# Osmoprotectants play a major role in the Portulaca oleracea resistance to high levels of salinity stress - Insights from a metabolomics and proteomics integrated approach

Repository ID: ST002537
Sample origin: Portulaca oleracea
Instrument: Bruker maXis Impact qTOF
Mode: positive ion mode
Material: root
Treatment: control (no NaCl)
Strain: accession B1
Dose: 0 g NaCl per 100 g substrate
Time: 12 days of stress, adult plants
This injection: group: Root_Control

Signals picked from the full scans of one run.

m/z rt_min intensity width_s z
149.0 6.60 1.7e3 38 -
119.1 6.65 1.7e3 14 -
87.0 6.71 1.6e3 5 -
332.1 6.76 1.2e3 2 -
105.0 6.80 1.4e3 4 -
474.2 6.80 2.3e3 3 -
375.1 6.80 1.6e3 3 -
433.1 6.81 1.4e3 3 -
345.1 6.82 1.8e3 3 -
225.1 6.84 1.5e3 6 -
165.1 6.85 1.6e3 3 -
337.1 6.86 1.5e3 2 -
119.1 6.91 1.7e3 4 -
225.1 6.96 1.7e3 7 -
119.1 6.98 1.3e3 4 -
223.1 7.18 1.9e3 4 -
119.1 7.18 1.7e3 12 -
225.1 7.19 1.5e3 13 -
105.0 7.23 1.3e3 4 -
142.0 7.25 1.4e3 5 -
194.1 7.31 2.0e3 27 -
431.1 7.41 2.3e3 3 -
119.1 7.41 1.8e3 14 -
142.0 7.42 1.3e3 3 -
213.1 7.50 2.0e3 8 -
431.1 7.50 1.7e3 2 -
667.2 7.53 1.9e3 2 -
298.1 7.53 1.9e3 1 -
211.1 7.54 1.9e3 3 -
721.2 7.55 2.4e3 2 -
287.1 7.59 1.5e3 4 -
105.0 7.63 1.3e3 3 -
388.3 7.69 1.6e3 2 -
225.1 7.72 1.8e3 27 -
119.1 7.84 1.8e3 23 -
225.1 7.86 1.6e3 5 -
207.1 7.89 1.5e3 2 -
302.1 7.91 1.8e3 2 -
96.0 7.92 1.2e3 3 -
119.1 7.98 1.8e3 12 -
105.0 8.01 1.4e3 2 -
96.5 8.01 1.2e3 3 -
302.1 8.03 2.3e3 5 -
375.1 8.08 1.6e3 2 -
96.0 8.13 1.6e3 3 -
225.1 8.13 1.8e3 26 -
105.0 8.18 1.6e3 8 -
142.0 8.21 1.1e3 4 -
96.0 8.23 1.7e3 4 -
383.1 8.27 1.5e3 2 -
436.1 8.31 1.3e3 1 -
668.3 8.33 1.6e3 2 -
251.1 8.33 2.1e3 3 -
553.2 8.34 2.5e3 3 -
119.1 8.34 1.7e3 7 -
575.2 8.35 1.4e3 2 -
375.1 8.36 1.5e3 3 -
273.1 8.36 1.8e3 4 -
105.0 8.40 1.3e3 3 -
237.1 8.43 2.1e3 2 -
225.1 8.48 1.4e3 7 -
142.0 8.51 1.4e3 5 -
96.0 8.52 1.8e3 6 -
238.0 8.53 2.0e3 3 -
97.0 8.53 1.3e3 3 -
194.1 8.58 2.3e3 101 -
119.1 8.59 1.5e3 3 -
274.1 8.63 1.3e3 2 -
534.2 8.63 2.2e3 3 -
97.0 8.63 1.3e3 3 -
225.1 8.67 1.3e3 3 -
96.5 8.73 1.2e3 3 -
97.0 8.74 1.6e3 3 -
149.0 8.75 1.9e3 29 -
654.3 8.75 1.8e3 4 -
249.1 8.78 2.0e3 4 -
105.0 8.80 1.3e3 4 -
97.0 8.80 1.4e3 3 -
563.2 8.83 2.5e3 5 -
506.2 8.84 1.8e3 4 -
225.1 8.86 1.7e3 33 -
238.1 8.91 1.9e3 2 -
119.1 8.94 1.4e3 2 -
142.0 9.02 1.7e3 2 -
96.0 9.07 1.5e3 12 -
119.1 9.08 1.5e3 8 -
105.0 9.13 1.4e3 2 -
514.2 9.15 1.7e3 4 -
142.0 9.16 1.8e3 2 -
96.5 9.18 1.5e3 3 -
212.1 9.18 1.9e3 9 -
179.1 9.20 1.7e3 5 -
146.1 9.23 2.4e3 4 -
200.0 9.24 2.3e3 4 -
196.1 9.24 2.3e3 6 -
163.1 9.24 2.1e3 5 -
119.1 9.25 1.6e3 5 -
105.0 9.35 1.7e3 2 -
186.0 9.42 1.3e3 3 -
142.0 9.43 2.2e3 7 -
